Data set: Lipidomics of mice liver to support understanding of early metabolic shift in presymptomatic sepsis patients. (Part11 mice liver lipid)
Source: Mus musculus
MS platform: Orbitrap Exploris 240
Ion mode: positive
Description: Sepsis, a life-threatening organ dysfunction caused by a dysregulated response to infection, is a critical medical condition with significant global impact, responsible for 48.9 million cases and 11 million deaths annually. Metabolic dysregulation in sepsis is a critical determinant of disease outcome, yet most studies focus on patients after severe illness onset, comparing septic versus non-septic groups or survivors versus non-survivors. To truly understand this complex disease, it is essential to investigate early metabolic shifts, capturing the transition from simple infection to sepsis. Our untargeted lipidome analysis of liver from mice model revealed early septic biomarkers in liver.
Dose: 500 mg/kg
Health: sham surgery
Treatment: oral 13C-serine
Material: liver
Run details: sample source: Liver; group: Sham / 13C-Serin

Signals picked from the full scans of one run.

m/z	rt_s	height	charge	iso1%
794.581	789	4.1e5	-	-
802.285	789	4.0e5	-	-
857.638	789	3.9e5	-	-
704.518	789	3.0e5	-	-
730.536	789	2.9e5	-	-
651.145	789	2.7e5	-	-
757.227	789	1.3e6	-	-
778.575	789	7.7e5	-	-
643.485	789	4.7e5	-	-
681.484	789	3.5e5	-	-
662.497	789	3.1e5	-	-
801.587	790	1.4e6	-	-
745.549	790	9.4e5	3	75
716.524	790	5.5e5	-	-
614.484	790	4.6e5	-	-
1094.236	791	1.1e6	-	-
846.634	791	1.1e6	-	-
1113.334	791	1.1e6	-	-
869.646	791	1.1e6	-	-
739.545	791	9.6e5	-	-
810.598	791	9.5e5	-	-
750.554	791	8.1e5	-	-
1038.271	791	8.0e5	-	-
299.062	791	7.8e5	-	-
1102.265	791	7.6e5	-	-
782.073	791	7.5e5	-	-
737.216	791	7.2e5	-	-
779.577	791	7.0e5	-	-
955.703	791	7.0e5	-	-
774.695	791	6.9e5	-	-
727.541	791	6.8e5	-	-
844.617	791	5.8e5	-	-
701.524	791	5.6e5	-	-
482.405	791	4.7e5	-	-
496.421	791	4.5e5	-	-
689.508	791	4.4e5	-	-
735.540	791	1.4e6	-	-
803.588	791	1.3e6	2	68
770.692	791	1.2e6	-	-
798.589	791	1.2e6	-	-
1099.321	791	1.0e6	-	-
731.037	791	9.8e5	-	-
752.557	791	9.5e5	2	62
805.593	791	9.3e5	-	-
1093.238	791	9.0e5	-	-
821.603	791	8.1e5	-	-
759.895	791	7.9e5	-	-
809.093	791	7.2e5	-	-
788.954	791	7.1e5	-	-
778.073	791	7.0e5	-	-
747.883	791	6.9e5	-	-
783.827	791	6.9e5	-	-
849.626	791	6.8e5	-	-
227.449	791	6.7e5	-	-
760.059	791	6.5e5	2	69
755.554	791	6.1e5	2	81
359.028	791	6.1e5	-	-
721.203	791	6.0e5	-	-
836.956	791	5.6e5	-	-
772.446	791	5.4e5	-	-
875.651	791	5.0e5	-	-
722.866	791	5.0e5	-	-
1067.789	791	4.9e5	-	-
724.535	791	4.7e5	-	-
725.534	791	4.3e5	-	-
361.366	791	4.2e5	-	-
789.079	792	1.1e6	2	129
967.210	792	8.2e5	-	-
807.093	792	7.8e5	2	100
768.555	792	7.6e5	-	-
817.605	792	7.5e5	-	-
820.766	792	7.1e5	-	-
823.103	792	6.9e5	-	-
803.920	792	6.5e5	-	-
1135.253	792	6.3e5	-	-
747.055	792	6.0e5	-	-
778.911	792	5.7e5	2	75
728.537	792	5.7e5	-	-
869.449	792	5.5e5	-	-
526.431	792	5.4e5	-	-
840.649	792	5.3e5	-	-
717.873	792	3.1e5	-	-
774.568	793	1.4e6	-	-
541.461	793	1.3e6	-	-
755.931	793	1.0e6	-	-
815.593	793	1.0e6	-	-
832.609	793	9.6e5	-	-
767.064	793	9.6e5	-	-
765.063	793	9.5e5	2	72
792.584	793	9.1e5	-	-
834.615	793	7.5e5	1	62
790.832	793	7.2e5	-	-
790.705	793	7.1e5	-	-
762.561	793	6.4e5	-	-
825.607	793	6.1e5	-	-
774.070	793	5.7e5	-	-
776.194	793	5.2e5	-	-
720.535	793	5.1e5	3	87
781.825	793	4.3e5	-	-
733.546	793	3.9e5	-	-
452.394	793	3.7e5	-	-
719.032	793	3.5e5	-	-
600.536	793	1.1e6	1	61
968.209	793	9.1e5	-	-
741.546	793	8.3e5	-	-
852.622	793	8.0e5	-	-
678.603	793	7.7e5	-	-
763.564	793	7.3e5	-	-
859.628	793	7.2e5	-	-
764.895	793	7.2e5	-	-
808.970	793	7.1e5	-	-
757.559	793	7.0e5	2	72
579.417	793	6.7e5	-	-
820.602	793	6.6e5	-	-
766.941	793	6.3e5	-	-
838.618	793	5.9e5	-	-
794.334	793	5.4e5	-	-
894.661	793	5.3e5	-	-
922.685	793	5.0e5	-	-
847.618	793	4.9e5	-	-
809.593	793	4.7e5	-	-
789.204	793	4.6e5	-	-
857.631	793	3.9e5	-	-
664.587	794	1.3e6	1	39
624.236	794	1.3e6	1	53
794.458	794	9.9e5	-	-
743.548	794	9.1e5	-	-
1204.776	794	8.3e5	1	54
800.089	794	7.2e5	-	-
798.087	794	6.8e5	-	-
779.698	794	6.1e5	-	-
778.196	794	4.5e5	-	-
730.761	794	3.5e5	-	-
881.057	794	3.3e5	-	-
783.577	794	7.3e5	-	-
730.539	794	7.1e5	-	-
819.979	794	6.1e5	-	-
794.584	794	5.4e5	-	-
740.549	794	5.3e5	-	-
776.076	794	5.2e5	2	126
438.379	794	4.0e5	-	-
570.457	794	2.9e5	-	-
796.085	795	8.0e5	-	-
807.219	795	6.4e5	-	-
814.224	795	5.5e5	-	-
839.741	795	5.3e5	-	-
755.223	795	5.3e5	-	-
743.659	795	5.3e5	-	-
904.273	795	4.9e5	-	-
1125.831	795	4.3e5	-	-
821.727	795	4.0e5	-	-
795.839	795	3.8e5	2	129
766.569	796	8.9e5	-	-
756.560	796	8.4e5	-	-
828.860	796	7.9e5	-	-
814.348	796	7.6e5	-	-
755.001	796	7.0e5	-	-
770.566	796	6.9e5	-	-
768.691	796	6.8e5	-	-
782.574	796	6.7e5	-	-
783.328	796	6.4e5	-	-
749.887	796	5.4e5	-	-
814.478	796	4.8e5	-	-
927.690	796	4.7e5	-	-
841.495	796	4.6e5	-	-
765.188	796	4.5e5	-	-
738.767	796	4.5e5	-	-
783.201	796	4.5e5	-	-
1140.342	796	4.4e5	-	-
845.245	796	4.2e5	-	-
852.500	796	4.2e5	-	-
1125.582	796	3.9e5	2	108
816.223	796	3.1e5	-	-
795.961	796	9.1e5	-	-
790.583	796	8.3e5	-	-
816.099	796	6.3e5	-	-
779.242	796	6.0e5	-	-
828.608	796	5.7e5	-	-
803.216	796	5.5e5	-	-
777.829	796	5.4e5	-	-
796.211	796	5.4e5	-	-
745.216	796	5.2e5	-	-
803.337	796	4.5e5	-	-
751.664	796	4.4e5	-	-
816.481	796	4.3e5	-	-
756.896	796	4.2e5	-	-
841.370	796	4.1e5	-	-
640.565	796	4.1e5	-	-
849.124	796	4.1e5	-	-
827.107	796	3.9e5	-	-
745.331	796	3.7e5	-	-
809.221	796	3.3e5	-	-
774.247	797	7.9e5	-	-
823.605	797	7.7e5	-	-
762.895	797	7.3e5	3	70
810.721	797	6.9e5	-	-
746.663	797	6.9e5	-	-
775.254	797	6.6e5	-	-
779.453	797	6.4e5	-	-
763.117	797	5.8e5	-	-
